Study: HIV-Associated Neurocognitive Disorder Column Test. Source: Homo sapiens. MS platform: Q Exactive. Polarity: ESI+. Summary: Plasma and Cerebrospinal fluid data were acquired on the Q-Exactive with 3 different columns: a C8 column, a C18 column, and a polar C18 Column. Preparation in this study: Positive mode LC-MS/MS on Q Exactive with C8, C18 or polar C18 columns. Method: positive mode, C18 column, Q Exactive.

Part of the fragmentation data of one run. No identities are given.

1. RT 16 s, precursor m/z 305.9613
#m/z (Th),Int.
114.8930,33
120.0031,22
134.0187,18
135.9770,11
164.9301,24
169.9857,100
178.0239,18
180.0033,45
185.9598,16
189.1344,16

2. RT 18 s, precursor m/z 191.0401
#m/z (Th),Int.
62.9821,4
173.0296,22
191.0402,100

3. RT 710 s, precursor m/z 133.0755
#m/z (Th),Int.
89.0018,100
90.0005,51
98.0071,71
99.0058,36
101.0109,26
112.0177,24
113.0164,14
117.9593,33
119.9569,15
133.0757,17

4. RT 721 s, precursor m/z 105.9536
#m/z (Th),Int.
64.9275,100
64.9550,11

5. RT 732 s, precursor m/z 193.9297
#m/z (Th),Int.
58.0655,26
111.9682,58
129.9788,55
135.0439,94
141.9702,61
142.9780,23
170.9140,17
170.9729,86
188.9244,100
193.9299,51
